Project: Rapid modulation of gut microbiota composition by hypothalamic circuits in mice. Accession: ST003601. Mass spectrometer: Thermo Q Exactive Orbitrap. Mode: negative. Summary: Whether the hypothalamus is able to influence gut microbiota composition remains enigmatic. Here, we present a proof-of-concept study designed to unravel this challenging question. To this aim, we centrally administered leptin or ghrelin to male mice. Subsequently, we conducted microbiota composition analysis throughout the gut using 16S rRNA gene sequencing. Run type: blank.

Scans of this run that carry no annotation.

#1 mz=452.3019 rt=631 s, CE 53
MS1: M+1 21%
| m/z | rel. int. |
|---|---|
| 54.9731 | 49 |
| 91.9907 | 100 |
| 96.0039 | 69 |
| 100.0854 | 69 |

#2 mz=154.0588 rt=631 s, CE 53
| m/z | rel. int. |
|---|---|
| 59.2218 | 88 |
| 66.2098 | 82 |
| 83.2768 | 89 |
| 129.4641 | 100 |

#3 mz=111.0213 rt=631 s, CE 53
| m/z | rel. int. |
|---|---|
| 57.2040 | 69 |
| 60.1538 | 71 |
| 66.9858 | 79 |
| 87.5411 | 96 |
| 88.1738 | 100 |
| 89.2902 | 72 |
| 93.2361 | 76 |
| 95.4259 | 72 |
| 105.9979 | 83 |

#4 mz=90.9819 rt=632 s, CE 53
| m/z | rel. int. |
|---|---|
| 50.0946 | 82 |
| 64.8057 | 96 |
| 67.2121 | 86 |
| 68.8106 | 89 |
| 74.0209 | 92 |
| 76.6940 | 99 |
| 77.4197 | 100 |

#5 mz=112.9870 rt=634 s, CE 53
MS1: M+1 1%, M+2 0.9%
| m/z | rel. int. |
|---|---|
| 68.9959 | 100 |
| 112.9874 | 2 |

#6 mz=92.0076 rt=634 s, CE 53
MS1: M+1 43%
| m/z | rel. int. |
|---|---|
| 57.7498 | 100 |

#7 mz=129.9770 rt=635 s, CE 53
| m/z | rel. int. |
|---|---|
| 61.9883 | 100 |
| 75.8751 | 3 |
| 78.9445 | 4 |
| 88.0411 | 4 |
| 91.9929 | 4 |
| 118.1439 | 3 |

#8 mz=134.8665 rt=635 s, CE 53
| m/z | rel. int. |
|---|---|
| 58.9602 | 7 |
| 65.0147 | 21 |
| 92.0263 | 60 |
| 115.0850 | 8 |
| 134.8670 | 100 |

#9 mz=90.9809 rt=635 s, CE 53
| m/z | rel. int. |
|---|---|
| 57.4770 | 89 |
| 58.6158 | 89 |
| 60.3797 | 91 |
| 63.5265 | 100 |

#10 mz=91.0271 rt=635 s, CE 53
| m/z | rel. int. |
|---|---|
| 50.9621 | 94 |
| 67.5788 | 100 |

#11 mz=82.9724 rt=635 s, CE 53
| m/z | rel. int. |
|---|---|
| 63.8939 | 100 |
| 77.9887 | 93 |

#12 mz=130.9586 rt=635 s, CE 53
| m/z | rel. int. |
|---|---|
| 59.9659 | 62 |
| 61.9669 | 52 |
| 61.9882 | 100 |
| 62.2948 | 82 |
| 67.4007 | 68 |
| 113.7152 | 64 |

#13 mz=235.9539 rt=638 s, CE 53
| m/z | rel. int. |
|---|---|
| 61.9884 | 100 |

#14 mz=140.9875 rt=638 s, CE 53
| m/z | rel. int. |
|---|---|
| 53.8410 | 82 |
| 78.6277 | 87 |
| 83.6111 | 89 |
| 97.9584 | 92 |
| 108.7193 | 100 |
| 133.7045 | 90 |

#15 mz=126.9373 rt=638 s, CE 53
| m/z | rel. int. |
|---|---|
| 56.9351 | 16 |
| 82.9465 | 100 |
| 111.9499 | 19 |

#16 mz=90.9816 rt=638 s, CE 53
| m/z | rel. int. |
|---|---|
| 60.0203 | 90 |
| 66.7248 | 100 |
| 83.4988 | 99 |

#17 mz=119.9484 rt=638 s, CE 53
| m/z | rel. int. |
|---|---|
| 60.1922 | 7 |
| 61.9884 | 100 |
| 100.7965 | 7 |
| 115.3375 | 9 |

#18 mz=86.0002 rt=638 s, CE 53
| m/z | rel. int. |
|---|---|
| 54.3948 | 84 |
| 58.6767 | 82 |
| 67.3979 | 82 |
| 69.2437 | 80 |
| 76.3504 | 96 |
| 79.4123 | 100 |
| 82.7203 | 85 |

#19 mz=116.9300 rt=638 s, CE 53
| m/z | rel. int. |
|---|---|
| 55.0603 | 17 |
| 73.0297 | 100 |
| 91.9901 | 34 |
| 116.9304 | 19 |

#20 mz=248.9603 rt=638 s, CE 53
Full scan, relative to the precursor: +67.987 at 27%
| m/z | rel. int. |
|---|---|
| 61.8847 | 40 |
| 67.0642 | 47 |
| 82.0536 | 47 |
| 91.9904 | 100 |
| 99.9268 | 88 |

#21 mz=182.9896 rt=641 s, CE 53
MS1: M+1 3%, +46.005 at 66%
| m/z | rel. int. |
|---|---|
| 68.9959 | 100 |
| 112.9872 | 26 |

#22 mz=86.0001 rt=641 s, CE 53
| m/z | rel. int. |
|---|---|
| 61.8497 | 16 |
| 75.0851 | 17 |
| 85.9999 | 100 |

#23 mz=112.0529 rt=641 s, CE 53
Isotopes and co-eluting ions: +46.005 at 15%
| m/z | rel. int. |
|---|---|
| 56.8099 | 32 |
| 59.0623 | 26 |
| 62.2486 | 28 |
| 78.7682 | 31 |
| 91.9912 | 44 |
| 112.0535 | 100 |

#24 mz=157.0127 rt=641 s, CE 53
| m/z | rel. int. |
|---|---|
| 52.1595 | 49 |
| 66.9353 | 41 |
| 71.1434 | 48 |
| 79.4563 | 46 |
| 89.0252 | 100 |
| 112.6436 | 52 |
| 120.6953 | 45 |

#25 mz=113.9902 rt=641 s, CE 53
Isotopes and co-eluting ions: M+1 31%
| m/z | rel. int. |
|---|---|
| 59.1730 | 57 |
| 62.8590 | 52 |
| 63.5946 | 55 |
| 86.5732 | 56 |
| 91.9894 | 100 |
| 91.9942 | 66 |
| 104.8250 | 63 |

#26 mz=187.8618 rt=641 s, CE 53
| m/z | rel. int. |
|---|---|
| 61.0861 | 12 |
| 61.9883 | 100 |
| 78.9235 | 15 |
| 91.9921 | 18 |
| 141.8696 | 47 |
| 159.8795 | 33 |
| 173.2048 | 15 |

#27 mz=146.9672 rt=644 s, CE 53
| m/z | rel. int. |
|---|---|
| 61.9884 | 100 |

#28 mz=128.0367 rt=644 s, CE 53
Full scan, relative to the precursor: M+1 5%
| m/z | rel. int. |
|---|---|
| 81.8667 | 6 |
| 82.0301 | 9 |
| 91.9907 | 9 |
| 128.0367 | 100 |

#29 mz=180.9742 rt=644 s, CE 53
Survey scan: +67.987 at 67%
| m/z | rel. int. |
|---|---|
| 50.6915 | 50 |
| 61.7098 | 51 |
| 63.0776 | 44 |
| 66.3258 | 49 |
| 67.5347 | 48 |
| 91.9918 | 100 |

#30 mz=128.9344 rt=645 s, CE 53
| m/z | rel. int. |
|---|---|
| 57.5338 | 24 |
| 73.3044 | 26 |
| 73.3567 | 30 |
| 84.9438 | 100 |
| 125.3046 | 31 |

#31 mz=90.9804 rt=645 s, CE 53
| m/z | rel. int. |
|---|---|
| 56.3522 | 100 |

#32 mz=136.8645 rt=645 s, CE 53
| m/z | rel. int. |
|---|---|
| 55.5103 | 20 |
| 70.2981 | 20 |
| 70.7283 | 18 |
| 86.9197 | 19 |
| 136.8639 | 100 |

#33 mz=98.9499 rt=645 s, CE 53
| m/z | rel. int. |
|---|---|
| 57.9036 | 8 |
| 78.1072 | 7 |
| 82.9547 | 21 |
| 98.9502 | 100 |

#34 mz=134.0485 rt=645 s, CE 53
| m/z | rel. int. |
|---|---|
| 62.9768 | 28 |
| 91.9896 | 34 |
| 107.0378 | 58 |
| 134.0493 | 100 |

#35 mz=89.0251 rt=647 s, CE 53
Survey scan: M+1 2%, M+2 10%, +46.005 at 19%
| m/z | rel. int. |
|---|---|
| 50.0778 | 3 |
| 73.8768 | 4 |
| 81.0322 | 5 |
| 89.0251 | 100 |

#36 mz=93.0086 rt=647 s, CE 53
| m/z | rel. int. |
|---|---|
| 55.2069 | 47 |
| 59.1362 | 47 |
| 63.7394 | 46 |
| 70.4884 | 63 |
| 93.0103 | 100 |

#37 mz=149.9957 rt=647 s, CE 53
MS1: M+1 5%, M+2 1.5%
| m/z | rel. int. |
|---|---|
| 71.9659 | 44 |
| 91.9922 | 99 |
| 108.0753 | 49 |
| 149.9960 | 100 |

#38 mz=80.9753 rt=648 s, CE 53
| m/z | rel. int. |
|---|---|
| 51.5144 | 93 |
| 54.6156 | 85 |
| 67.3559 | 100 |
| 70.0097 | 96 |

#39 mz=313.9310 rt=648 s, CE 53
| m/z | rel. int. |
|---|---|
| 54.9276 | 3 |
| 61.9883 | 100 |
| 76.0767 | 4 |
| 89.1129 | 3 |
| 91.9931 | 5 |
| 117.9701 | 4 |
| 124.9767 | 3 |

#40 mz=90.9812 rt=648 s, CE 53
| m/z | rel. int. |
|---|---|
| 50.2973 | 100 |
| 55.3305 | 96 |
| 57.6030 | 84 |
| 62.5783 | 93 |
| 73.5472 | 88 |

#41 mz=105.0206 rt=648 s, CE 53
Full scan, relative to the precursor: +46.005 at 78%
| m/z | rel. int. |
|---|---|
| 52.5448 | 21 |
| 59.0140 | 100 |
| 61.2796 | 22 |

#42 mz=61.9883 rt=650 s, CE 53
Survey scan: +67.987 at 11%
| m/z | rel. int. |
|---|---|
| 61.9884 | 100 |

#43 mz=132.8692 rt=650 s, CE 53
| m/z | rel. int. |
|---|---|
| 68.9959 | 29 |
| 83.9591 | 11 |
| 129.9447 | 9 |
| 132.8693 | 100 |

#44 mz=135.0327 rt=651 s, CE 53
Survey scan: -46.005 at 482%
| m/z | rel. int. |
|---|---|
| 65.0146 | 57 |
| 67.0298 | 12 |
| 82.0029 | 13 |
| 89.0251 | 19 |
| 91.9917 | 22 |
| 92.0262 | 100 |
| 135.0329 | 71 |

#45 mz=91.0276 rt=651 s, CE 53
| m/z | rel. int. |
|---|---|
| 50.0783 | 75 |
| 54.9388 | 85 |
| 55.9976 | 87 |
| 63.9921 | 88 |
| 71.0191 | 83 |
| 72.9805 | 90 |
| 73.0517 | 94 |
| 75.0219 | 98 |
| 79.9853 | 100 |

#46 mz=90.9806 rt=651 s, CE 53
| m/z | rel. int. |
|---|---|
| 52.1124 | 83 |
| 59.3132 | 80 |
| 75.1991 | 87 |
| 82.9644 | 100 |

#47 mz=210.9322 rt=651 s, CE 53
| m/z | rel. int. |
|---|---|
| 53.0722 | 41 |
| 63.4253 | 45 |
| 72.3014 | 47 |
| 80.9245 | 46 |
| 81.2235 | 44 |
| 91.9901 | 100 |
| 102.3170 | 50 |
| 115.2879 | 47 |
| 174.7407 | 51 |

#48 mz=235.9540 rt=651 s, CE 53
| m/z | rel. int. |
|---|---|
| 61.9885 | 100 |
| 82.0661 | 7 |
| 91.9889 | 10 |
| 96.0812 | 10 |

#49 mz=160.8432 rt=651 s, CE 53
| m/z | rel. int. |
|---|---|
| 82.8087 | 46 |
| 91.9916 | 100 |
| 112.1059 | 48 |

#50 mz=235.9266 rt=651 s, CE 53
| m/z | rel. int. |
|---|---|
| 61.9883 | 100 |
| 91.9909 | 3 |

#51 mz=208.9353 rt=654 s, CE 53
| m/z | rel. int. |
|---|---|
| 88.8519 | 69 |
| 91.9923 | 90 |
| 112.3600 | 75 |
| 116.5751 | 73 |
| 129.7804 | 67 |
| 140.2788 | 65 |
| 154.9481 | 100 |
| 171.4866 | 67 |
| 180.5066 | 84 |

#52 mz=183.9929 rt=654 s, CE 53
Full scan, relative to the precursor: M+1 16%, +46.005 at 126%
| m/z | rel. int. |
|---|---|
| 65.9749 | 10 |
| 68.9959 | 100 |
| 69.9993 | 44 |
| 113.9907 | 23 |

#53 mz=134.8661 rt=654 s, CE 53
| m/z | rel. int. |
|---|---|
| 65.0148 | 31 |
| 89.0254 | 20 |
| 92.0262 | 83 |
| 104.9761 | 12 |
| 134.8669 | 100 |

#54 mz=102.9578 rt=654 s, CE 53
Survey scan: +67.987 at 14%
| m/z | rel. int. |
|---|---|
| 55.5124 | 83 |
| 60.3351 | 72 |
| 61.9884 | 100 |
| 75.2071 | 73 |

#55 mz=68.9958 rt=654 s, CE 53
| m/z | rel. int. |
|---|---|
| 51.8849 | 75 |
| 59.2907 | 100 |
| 66.9430 | 84 |

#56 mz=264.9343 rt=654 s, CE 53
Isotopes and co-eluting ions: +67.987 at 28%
| m/z | rel. int. |
|---|---|
| 50.1084 | 66 |
| 55.4118 | 54 |
| 55.7225 | 76 |
| 65.1859 | 60 |
| 66.1137 | 61 |
| 76.6895 | 65 |
| 90.7091 | 67 |
| 222.6595 | 100 |

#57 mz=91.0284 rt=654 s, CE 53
| m/z | rel. int. |
|---|---|
| 51.1956 | 72 |
| 54.8454 | 73 |
| 63.9049 | 78 |
| 67.0304 | 73 |
| 69.7638 | 80 |
| 87.0315 | 100 |

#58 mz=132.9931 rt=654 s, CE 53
| m/z | rel. int. |
|---|---|
| 56.9390 | 20 |
| 68.9959 | 100 |
| 70.0068 | 22 |
| 91.9887 | 71 |
| 91.9950 | 56 |
| 102.0634 | 26 |

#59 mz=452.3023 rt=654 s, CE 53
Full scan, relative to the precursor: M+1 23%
| m/z | rel. int. |
|---|---|
| 57.5654 | 67 |
| 70.3529 | 67 |
| 81.1736 | 82 |
| 81.5035 | 76 |
| 98.6558 | 79 |
| 105.0355 | 82 |
| 124.1367 | 69 |
| 181.7647 | 100 |
| 310.5987 | 91 |
| 328.8484 | 79 |
| 362.5297 | 76 |

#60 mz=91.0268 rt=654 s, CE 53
| m/z | rel. int. |
|---|---|
| 51.0408 | 79 |
| 57.5359 | 80 |
| 70.6961 | 100 |

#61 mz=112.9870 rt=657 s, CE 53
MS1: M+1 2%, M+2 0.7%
| m/z | rel. int. |
|---|---|
| 68.9959 | 100 |
| 112.9874 | 3 |

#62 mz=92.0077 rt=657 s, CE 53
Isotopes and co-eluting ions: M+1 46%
| m/z | rel. int. |
|---|---|
| 55.7152 | 71 |
| 60.4031 | 78 |
| 60.5465 | 93 |
| 67.7012 | 79 |
| 76.3949 | 100 |

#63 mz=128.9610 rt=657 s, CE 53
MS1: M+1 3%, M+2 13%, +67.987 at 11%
| m/z | rel. int. |
|---|---|
| 65.6228 | 32 |
| 74.2582 | 29 |
| 84.9438 | 100 |
| 96.7365 | 31 |
| 121.1267 | 32 |

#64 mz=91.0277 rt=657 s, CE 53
| m/z | rel. int. |
|---|---|
| 54.6231 | 98 |
| 71.2791 | 90 |
| 77.9488 | 88 |
| 84.3059 | 100 |

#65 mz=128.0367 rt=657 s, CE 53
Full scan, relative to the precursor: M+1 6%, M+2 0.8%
| m/z | rel. int. |
|---|---|
| 62.0453 | 41 |
| 62.9670 | 41 |
| 63.8862 | 49 |
| 84.9436 | 100 |
| 91.9930 | 61 |
| 108.8712 | 53 |

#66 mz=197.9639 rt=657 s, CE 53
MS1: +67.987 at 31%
| m/z | rel. int. |
|---|---|
| 61.9884 | 100 |
| 101.9640 | 24 |
| 175.7840 | 28 |
| 188.2353 | 28 |

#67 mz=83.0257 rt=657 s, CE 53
| m/z | rel. int. |
|---|---|
| 55.8427 | 34 |
| 57.2436 | 35 |
| 62.3960 | 36 |
| 65.1902 | 34 |
| 71.5763 | 38 |
| 78.6418 | 33 |
| 78.9436 | 40 |
| 83.0257 | 100 |

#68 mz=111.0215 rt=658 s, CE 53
| m/z | rel. int. |
|---|---|
| 59.3497 | 54 |
| 59.5248 | 50 |
| 62.6256 | 52 |
| 111.0213 | 100 |

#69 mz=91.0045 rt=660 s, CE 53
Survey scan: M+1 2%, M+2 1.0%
| m/z | rel. int. |
|---|---|
| 50.9082 | 100 |
| 54.8811 | 90 |
| 59.2690 | 74 |
| 60.0161 | 85 |
| 66.9041 | 81 |
| 73.8508 | 81 |
| 78.2470 | 84 |
| 85.8197 | 96 |

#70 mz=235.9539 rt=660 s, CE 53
| m/z | rel. int. |
|---|---|
| 61.9884 | 100 |

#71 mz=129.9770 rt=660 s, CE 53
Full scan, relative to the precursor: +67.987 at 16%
| m/z | rel. int. |
|---|---|
| 61.9883 | 100 |
| 85.6968 | 2 |
| 103.4053 | 2 |

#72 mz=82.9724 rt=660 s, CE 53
| m/z | rel. int. |
|---|---|
| 53.0001 | 86 |
| 72.9509 | 100 |

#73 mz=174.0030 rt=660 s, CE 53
| m/z | rel. int. |
|---|---|
| 61.9885 | 100 |
| 82.9871 | 14 |
| 91.9894 | 25 |
| 155.9485 | 50 |

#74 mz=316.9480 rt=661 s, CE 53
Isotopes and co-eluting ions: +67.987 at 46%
| m/z | rel. int. |
|---|---|
| 52.7042 | 78 |
| 59.5632 | 72 |
| 67.1405 | 86 |
| 87.3934 | 100 |
| 88.5323 | 88 |
| 126.7192 | 86 |
| 152.5542 | 89 |
| 192.1549 | 98 |
| 198.1360 | 88 |

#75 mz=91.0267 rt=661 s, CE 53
| m/z | rel. int. |
|---|---|
| 51.9890 | 83 |
| 54.9537 | 82 |
| 60.2712 | 95 |
| 67.0824 | 100 |
| 87.6969 | 94 |
| 88.6503 | 97 |

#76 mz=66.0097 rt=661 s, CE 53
| m/z | rel. int. |
|---|---|
| 50.1343 | 4 |
| 50.1368 | 5 |
| 57.7667 | 4 |
| 66.0098 | 100 |

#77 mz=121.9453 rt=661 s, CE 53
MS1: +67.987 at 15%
| m/z | rel. int. |
|---|---|
| 55.6722 | 23 |
| 61.9884 | 100 |
| 70.8585 | 29 |
| 78.2790 | 28 |
| 82.5323 | 31 |
| 84.6224 | 29 |
| 91.9940 | 28 |
| 97.2029 | 33 |
| 119.2471 | 30 |

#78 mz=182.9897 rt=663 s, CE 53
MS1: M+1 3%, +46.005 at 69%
| m/z | rel. int. |
|---|---|
| 68.9958 | 100 |
| 112.9871 | 24 |

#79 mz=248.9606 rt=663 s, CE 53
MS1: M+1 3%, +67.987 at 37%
| m/z | rel. int. |
|---|---|
| 54.4187 | 53 |
| 69.2138 | 75 |
| 74.5610 | 52 |
| 76.5215 | 60 |
| 91.9900 | 100 |
| 106.2914 | 74 |
| 199.2576 | 71 |

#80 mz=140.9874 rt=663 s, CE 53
| m/z | rel. int. |
|---|---|
| 50.3883 | 74 |
| 69.9334 | 80 |
| 97.0868 | 100 |
| 108.4001 | 100 |

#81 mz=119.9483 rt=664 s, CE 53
| m/z | rel. int. |
|---|---|
| 61.8215 | 7 |
| 61.9883 | 100 |
| 63.4057 | 6 |
| 89.3783 | 7 |
| 103.7833 | 8 |

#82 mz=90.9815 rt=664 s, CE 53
| m/z | rel. int. |
|---|---|
| 73.1545 | 100 |

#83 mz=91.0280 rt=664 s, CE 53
| m/z | rel. int. |
|---|---|
| 60.0734 | 80 |
| 78.4352 | 100 |

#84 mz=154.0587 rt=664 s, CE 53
| m/z | rel. int. |
|---|---|
| 51.5080 | 65 |
| 52.8293 | 63 |
| 53.1492 | 68 |
| 57.9329 | 68 |
| 58.5042 | 77 |
| 62.1539 | 75 |
| 63.2076 | 81 |
| 77.4276 | 92 |
| 108.1411 | 98 |
| 121.8769 | 100 |
| 127.2390 | 79 |

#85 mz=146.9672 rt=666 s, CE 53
| m/z | rel. int. |
|---|---|
| 61.9884 | 100 |

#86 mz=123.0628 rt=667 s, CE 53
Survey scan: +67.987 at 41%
| m/z | rel. int. |
|---|---|
| 51.9023 | 5 |
| 58.0196 | 5 |
| 75.0131 | 47 |
| 77.0288 | 100 |
| 91.9892 | 10 |
| 115.9053 | 6 |
| 123.0631 | 33 |

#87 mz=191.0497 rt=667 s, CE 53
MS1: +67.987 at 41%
| m/z | rel. int. |
|---|---|
| 75.0133 | 40 |
| 77.0289 | 92 |
| 91.9916 | 25 |
| 123.0632 | 100 |

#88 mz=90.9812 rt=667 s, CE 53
| m/z | rel. int. |
|---|---|
| 56.3181 | 93 |
| 56.3237 | 92 |
| 62.2088 | 100 |
| 71.3189 | 95 |

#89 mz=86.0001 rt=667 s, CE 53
| m/z | rel. int. |
|---|---|
| 50.6636 | 14 |
| 54.6014 | 16 |
| 59.7497 | 15 |
| 61.1679 | 16 |
| 66.2863 | 16 |
| 75.7337 | 17 |
| 86.0000 | 100 |

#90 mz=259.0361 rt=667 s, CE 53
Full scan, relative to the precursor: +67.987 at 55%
| m/z | rel. int. |
|---|---|
| 61.0541 | 38 |
| 75.0132 | 67 |
| 77.0291 | 87 |
| 123.0632 | 100 |
| 194.0731 | 56 |

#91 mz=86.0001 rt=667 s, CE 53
| m/z | rel. int. |
|---|---|
| 53.4523 | 93 |
| 56.7696 | 100 |
| 77.9367 | 86 |
| 80.0911 | 85 |
